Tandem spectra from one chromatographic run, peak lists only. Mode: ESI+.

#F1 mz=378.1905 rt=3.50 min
#mass;INTENSITY
99.8915;16
105.0388;14
132.1681;14
149.0970;12
151.0841;87
157.0765;16
177.0740;10
179.0745;12
184.0900;17
198.0786;15
199.0879;13
206.1339;14
207.0748;23
211.0744;15
222.0999;10
223.1039;22
232.1334;15
251.0976;83
253.1070;17
254.1228;19
278.0998;17
281.1077;19
290.1483;14
299.0883;10
304.1512;14
313.1380;19
314.1344;17
315.1398;15
360.2432;15
363.1908;14
375.2213;12
378.1861;100

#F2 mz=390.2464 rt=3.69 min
#mass;INTENSITY
149.0233;15
167.0430;6
178.1190;9
179.1748;6
205.1316;100
206.1325;16
207.1382;4
224.1442;4
225.1128;5
229.0918;7
356.2114;6

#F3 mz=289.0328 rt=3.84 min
#mass;INTENSITY
86.9338;2
114.0501;2
140.8293;3
168.0666;4
182.0885;2
193.0718;2
195.0957;4
196.0949;2
210.1133;2
245.1342;2
245.9787;3
246.9842;4
247.9776;4
248.9829;3
265.1144;2
273.0011;39
274.0081;49
274.1191;2
274.8423;2
275.0011;32
276.0058;36
277.0136;6
289.0341;100

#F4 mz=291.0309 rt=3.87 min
#mass;INTENSITY
145.0977;4
159.1194;3
168.0675;3
182.0813;4
195.0865;4
210.1130;6
226.1065;3
236.9976;3
245.9788;6
246.9828;4
248.9864;3
273.0020;33
274.0105;34
274.9998;41
276.0077;39
276.0598;3
277.0076;6
278.0135;3
289.0329;88
289.1447;3
291.0316;100

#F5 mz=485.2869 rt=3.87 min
#mass;INTENSITY
105.0664;17
147.1182;18
177.1308;27
178.0357;21
209.1368;40
267.1200;15
269.1391;15
293.1372;29
302.1703;29
309.2490;20
318.2100;18
319.2399;24
337.2575;27
338.2573;26
354.0190;22
404.1407;28
412.2251;22
412.2882;100
413.2803;30
414.2848;18
430.2949;58
431.3030;26
448.2950;21
449.3058;31
453.7291;22
466.3146;69
467.3215;27
470.2808;34
483.2677;22
485.2905;24

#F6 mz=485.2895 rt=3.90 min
#mass;INTENSITY
185.0984;39
209.1112;50
213.1656;49
214.1694;29
227.1828;28
265.1350;29
293.2120;29
319.2443;26
320.2407;31
337.2549;58
338.2537;41
353.1776;45
372.9918;38
412.2850;100
413.2680;55
430.2911;62
431.3010;52
432.0376;43
442.1994;29
448.3051;60
449.2983;31
466.3260;68
470.2832;74
482.9499;44
483.2755;38
483.3665;29
485.2928;51

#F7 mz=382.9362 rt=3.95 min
#mass;INTENSITY
122.0990;9
123.0368;6
139.0107;11
145.1016;9
155.0687;9
168.9737;10
181.0750;7
260.9972;8
288.9947;7
304.0168;6
323.1784;9
325.1779;10
331.1811;15
345.1608;8
363.2118;7
367.9127;70
368.9248;15
369.9138;100
370.9230;42
371.9081;7
381.1847;17
381.2242;26
382.9389;60

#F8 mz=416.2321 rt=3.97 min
#mass;INTENSITY
105.0700;19
106.8442;10
123.0464;7
130.0650;12
147.0838;5
148.0720;13
153.0928;6
169.0848;5
197.1366;8
251.1876;7
252.1381;100
252.1850;6
253.1393;27
254.1348;7
262.1353;7
269.1643;58
270.1649;7
271.0505;8
296.2090;5
301.1477;8
319.1877;8
325.0452;10
399.2058;32
400.2084;11
414.2635;6
416.2334;37

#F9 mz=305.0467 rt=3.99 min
#mass;INTENSITY
136.0464;6
149.0958;3
205.1313;4
209.1116;5
245.9879;4
247.9820;7
251.2025;4
260.0005;10
261.9974;7
273.0023;27
273.0833;4
274.0105;29
275.0012;35
276.0074;27
277.0158;5
289.0068;5
290.0245;4
303.0490;80
303.1616;5
305.0494;100

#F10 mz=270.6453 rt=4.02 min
#mass;INTENSITY
107.0860;63
155.0763;41
177.1701;41
213.0902;51
216.1261;50
219.1366;35
244.1341;38
253.1397;100
262.1411;81

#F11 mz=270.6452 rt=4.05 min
#mass;INTENSITY
103.9044;32
195.0868;47
199.0793;19
203.0897;30
213.1336;34
216.1026;29
235.1304;49
235.1608;19
244.1384;30
253.1393;100
255.1664;21
262.0824;31
262.1411;90

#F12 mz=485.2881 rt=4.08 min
#mass;INTENSITY
125.0962;9
159.0842;13
159.1198;16
171.1134;10
185.1304;9
204.0203;12
209.1294;16
213.1585;10
215.1427;10
227.1383;18
227.1795;18
229.1579;21
252.1297;9
265.1893;10
309.2614;18
318.2077;12
319.2458;38
337.2488;47
338.2544;13
359.2090;13
412.2851;70
413.2762;62
414.2851;18
421.1765;13
430.2918;80
431.2945;31
432.3002;10
448.3067;48
466.3136;100
467.1928;12
467.3195;32
470.2862;40
471.2816;17
476.7879;12
483.2552;15
485.2910;40

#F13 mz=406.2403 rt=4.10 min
#mass;INTENSITY
97.0089;18
99.0250;6
105.0694;11
109.0621;9
119.0886;9
121.1001;5
127.0444;7
128.0500;6
131.0890;5
137.0384;9
140.0542;6
143.0860;11
146.0815;8
151.1095;12
159.1155;6
166.0742;6
171.1140;7
175.0598;5
178.0662;6
187.0513;6
187.1114;7
194.1019;20
205.1221;5
224.1124;10
241.1612;7
333.6823;7
340.1970;5
356.2055;8
372.2313;25
374.2398;12
388.2307;33
389.2303;8
390.2454;61
391.2524;14
404.2348;8
406.2418;100

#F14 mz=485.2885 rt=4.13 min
#mass;INTENSITY
105.0754;11
119.0883;9
130.0685;12
140.0303;12
158.0834;18
209.1323;16
211.1492;10
213.1623;16
227.1435;19
228.1966;11
229.1632;9
241.1947;10
256.1757;13
256.2076;12
263.1853;16
264.1470;15
295.2057;13
319.2455;16
320.2353;9
337.2536;50
338.2557;36
352.1862;9
412.2834;100
413.2817;41
430.2932;27
431.3001;16
432.2970;19
448.3046;25
452.2622;13
466.3160;94
467.3178;53
468.3158;18
470.2877;37
476.2886;11
483.2462;23
485.2879;79

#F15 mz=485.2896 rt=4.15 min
#mass;INTENSITY
114.0544;12
158.0780;20
159.1159;13
198.1221;11
199.1456;22
209.1299;34
213.1619;32
215.1828;21
224.1312;12
227.1426;24
227.1788;24
229.1570;11
241.1513;12
264.1585;11
305.1974;14
319.2385;52
337.2544;64
338.2484;13
356.2680;11
384.2086;10
412.2857;100
413.2783;32
430.2918;51
431.2982;27
448.3064;32
449.3109;16
452.2742;12
466.3152;56
467.3201;26
470.2853;69
471.2258;12
474.2486;11
476.7834;12
478.2762;12
483.1162;14
485.2889;74

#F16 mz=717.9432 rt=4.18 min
#mass;INTENSITY
302.1815;4
319.2333;6
320.2442;4
337.2506;24
338.2578;12
339.2521;4
354.2324;4
355.2625;5
412.2856;75
413.2913;19
414.2924;7
430.2950;36
431.2931;13
435.9489;3
448.3017;20
449.3156;5
450.3109;4
466.3158;42
467.3218;26
469.3365;5
472.3445;3
475.2622;4
485.2878;5
486.3011;4
488.2926;21
489.3028;4
504.2628;100
505.2669;28
506.2666;6
507.2789;4
508.2606;9
522.2744;13
523.2747;5
717.9438;34

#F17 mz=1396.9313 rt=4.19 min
#mass;INTENSITY
412.2841;37
413.2879;10
414.2884;5
430.2955;63
431.2975;18
448.3053;57
449.3099;16
466.3180;100
467.3188;36
468.3234;8
931.6244;81
932.6270;44
933.6314;13
934.6317;5
1396.9353;7

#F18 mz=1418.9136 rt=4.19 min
#mass;INTENSITY
412.2829;5
430.2907;8
431.2927;3
448.3030;7
449.3076;5
466.3174;12
467.3199;5
488.2987;100
489.2990;41
490.3009;6
931.6287;5
951.0919;3
953.6082;52
954.6154;31
955.6170;7
969.5750;14
970.5711;6
971.5737;3

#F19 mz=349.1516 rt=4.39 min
#mass;INTENSITY
94.0828;6
97.0339;6
163.1461;6
176.1476;6
209.0941;7
347.2233;5
349.1509;100

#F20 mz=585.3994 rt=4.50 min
#mass;INTENSITY
114.1275;100
115.1297;5
181.0958;8
227.2104;6
242.0949;8
252.1326;7
255.2037;6
299.1192;5
311.2161;7
313.2184;8
327.1812;5
496.1943;6
496.3087;7
515.3405;8
574.8135;6
585.4013;84

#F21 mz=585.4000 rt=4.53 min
#mass;INTENSITY
114.1269;80
115.1308;18
177.1865;9
255.2052;6
345.1986;8
363.1783;10
526.6752;6
541.1020;7
546.4492;9
567.6226;9
574.3207;9
574.8222;6
585.3972;100

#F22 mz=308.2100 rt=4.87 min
#mass;INTENSITY
97.0975;6
106.0358;10
109.1177;9
131.0858;7
137.1366;6
151.1478;7
155.1455;15
179.1417;7
197.0501;11
197.1646;9
207.2115;9
223.0634;8
225.2168;7
235.2037;7
253.2134;16
264.1696;11
268.1859;6
275.2076;8
290.0271;7
290.1992;22
290.6963;8
291.1953;10
292.1919;7
293.2055;10
294.0391;9
294.1994;10
299.2040;100
299.3419;9
299.7102;26
301.1955;6
306.2296;11
308.2106;11

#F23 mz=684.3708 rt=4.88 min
#mass;INTENSITY
46.0370;2
135.0956;1
283.1490;2
286.1263;1
292.1699;1
299.1446;2
311.2159;2
316.1609;12
317.1617;6
318.1619;1
320.1638;5
333.2071;1
357.2046;2
363.2033;2
375.1913;2
387.1994;6
388.2095;3
392.2219;3
393.1563;2
393.1871;3
394.1690;2
397.1798;5
399.2015;1
400.2019;1
409.2127;2
413.1730;1
439.2270;2
458.2348;2
494.2731;1
521.2959;2
681.3592;1
684.3721;100

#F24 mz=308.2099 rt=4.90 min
#mass;INTENSITY
107.0835;12
121.1011;5
123.1161;7
138.0627;5
155.1400;11
174.1025;6
182.1068;5
207.2103;9
225.2227;17
235.2039;14
236.2060;7
240.7877;5
243.1388;6
253.2167;19
255.1572;5
263.1685;5
264.1646;8
271.1176;5
271.1582;6
271.2298;16
272.2282;8
275.2037;7
278.1853;5
290.2016;17
290.7002;6
290.7370;5
291.1608;13
292.2038;6
293.2079;11
294.8957;5
299.2030;100
299.7051;37
300.2104;9
301.2025;5
301.7037;5
308.2068;8

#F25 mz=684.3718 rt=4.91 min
#mass;INTENSITY
200.0668;1
251.1273;1
265.1284;1
282.2375;1
286.1278;1
292.1630;2
298.1403;1
299.1310;1
316.1632;5
317.1662;1
320.1599;3
348.1867;1
363.2040;1
365.2130;1
371.1793;1
378.1951;1
387.2007;5
388.1992;3
391.1938;1
393.2277;1
397.1858;3
398.1955;1
398.9995;1
399.1956;1
400.2120;1
420.2332;1
437.1896;1
448.2539;1
456.2137;1
481.3035;1
512.2509;1
543.3167;1
666.3716;1
681.3647;1
682.3317;1
684.3727;100

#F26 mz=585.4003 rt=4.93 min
#mass;INTENSITY
114.1282;100
115.1297;7
227.2121;5
255.2042;6
585.4014;84

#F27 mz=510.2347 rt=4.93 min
#mass;INTENSITY
216.1788;6
225.0641;6
311.2146;4
382.1875;7
438.1360;6
438.2104;6
464.1849;4
464.2711;4
472.7078;6
510.2370;100

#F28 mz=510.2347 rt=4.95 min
#mass;INTENSITY
141.0727;6
209.0855;7
225.1392;6
252.1304;10
337.1131;4
350.6670;7
370.0443;6
421.2059;8
438.2128;7
464.1917;14
510.2367;100

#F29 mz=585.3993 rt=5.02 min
#mass;INTENSITY
77.0585;4
113.8846;4
114.1277;100
115.1309;8
191.0709;3
208.0400;4
227.2148;7
255.2093;7
351.1177;4
368.2915;6
378.3927;4
437.1902;5
552.9495;4
585.4011;88

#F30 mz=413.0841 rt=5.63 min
#mass;INTENSITY
105.0677;5
119.0861;6
123.0459;7
133.0647;5
134.0966;31
135.1038;5
173.0258;9
174.0358;6
186.0407;5
188.0536;100
189.0529;17
190.0453;9
195.0045;6
219.0944;43
220.1013;7
229.0228;8
257.0743;8
413.0833;12

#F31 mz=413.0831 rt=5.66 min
#mass;INTENSITY
105.0735;4
107.0870;4
115.0856;3
119.0718;4
130.0692;4
134.0957;41
135.0975;4
140.0563;4
161.1253;4
173.0306;13
174.0360;4
186.0357;4
188.0525;100
189.0540;22
190.0511;7
191.0579;4
207.1397;3
219.0952;30
220.0936;5
226.0491;3
270.9133;4
335.1526;3
359.3113;4
366.1939;4

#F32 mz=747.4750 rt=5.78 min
#mass;INTENSITY
430.9764;7
456.3306;5
747.4763;100

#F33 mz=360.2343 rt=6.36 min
#mass;INTENSITY
91.0555;4
97.0094;7
99.0267;5
101.0397;4
103.0569;4
105.0684;7
111.0336;3
112.0835;4
115.0543;6
117.0686;3
119.0831;5
123.0548;4
128.0556;3
129.0694;6
131.0893;5
132.0864;3
133.0992;5
134.0969;2
135.0278;5
138.0420;2
139.0566;7
140.0522;11
145.1021;7
149.1335;5
152.0505;4
153.0555;3
163.0788;3
166.0662;10
169.0926;3
171.1188;4
180.0911;3
181.0898;3
249.1078;4
328.2141;4
329.2248;3
360.2359;100

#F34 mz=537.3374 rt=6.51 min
#mass;INTENSITY
199.1057;5
535.3793;4
535.7929;6
537.3366;100

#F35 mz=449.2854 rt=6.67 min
#mass;INTENSITY
128.0523;6
134.0967;42
145.0471;7
154.9947;8
173.0266;15
186.0387;5
188.0517;100
189.0594;21
190.0489;15
219.0977;25
220.0958;10
221.0834;6
232.9294;9
261.9974;6
281.9171;8
282.2177;9
324.9309;8
417.0259;6
443.7197;8
447.0391;11
449.2875;94

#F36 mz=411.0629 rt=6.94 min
#mass;INTENSITY
50.9749;6
87.0006;5
95.0498;13
115.0312;9
115.0531;7
116.0596;5
117.0680;20
122.9745;10
124.9730;17
126.9723;7
129.0293;7
140.0513;43
141.0575;13
145.0649;21
150.9878;8
153.0462;47
155.0425;32
156.0461;7
163.0305;12
166.0421;8
181.0404;23
183.0385;8
189.0220;32
191.0209;18
193.0190;5
219.0121;12
252.9934;96
253.9971;11
254.9935;95
255.9933;15
256.9899;27
257.9886;10
329.0050;6
373.0856;8
409.0673;49
411.0634;100

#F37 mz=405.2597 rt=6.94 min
#mass;INTENSITY
115.0521;2
117.0705;2
121.0705;3
122.9732;4
127.0304;2
140.0520;3
142.0617;2
148.9937;2
153.0414;4
154.0598;2
181.0390;4
188.0896;4
189.0219;7
252.9954;25
281.1626;3
323.2194;2
373.0937;2
396.2313;3
403.2625;3
405.2594;100

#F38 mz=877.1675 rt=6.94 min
#mass;INTENSITY
173.0368;5
175.0392;3
204.0844;6
219.0959;4
241.0802;5
355.1487;8
377.1336;4
391.1270;7
392.1278;9
393.1264;4
395.1146;3
413.1029;38
414.1078;8
415.1046;21
415.3603;4
416.1164;5
449.0825;100
450.0833;35
451.0779;64
452.0812;14
453.0744;21
454.0920;5

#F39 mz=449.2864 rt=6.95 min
#mass;INTENSITY
127.0360;2
140.1080;2
156.0800;2
167.0982;2
168.1072;3
186.0861;2
188.0519;5
189.0617;2
199.0922;2
200.1010;1
204.0772;2
205.0350;2
337.1556;6
354.1536;2
355.1355;2
377.1872;2
388.2082;2
391.1241;4
413.1061;10
414.1111;2
415.1013;2
449.2872;100

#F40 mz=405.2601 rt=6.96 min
#mass;INTENSITY
112.0518;2
113.0133;2
115.0262;2
117.0670;2
122.9769;5
126.1036;2
140.0556;2
142.0629;2
145.0633;3
148.9925;2
153.0453;6
154.0629;2
181.0400;5
189.0235;6
217.0231;2
252.9938;22
293.1322;3
333.1749;2
339.2252;2
345.0174;2
374.0333;3
396.1996;3
405.2603;100

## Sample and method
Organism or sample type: Cyanobacteria
Instrument: maXis
Preparation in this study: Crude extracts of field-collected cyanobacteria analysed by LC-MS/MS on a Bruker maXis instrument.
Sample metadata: method: maXis LC-MS/MS; material: field-collected marine cyanobacteria crude extract
Data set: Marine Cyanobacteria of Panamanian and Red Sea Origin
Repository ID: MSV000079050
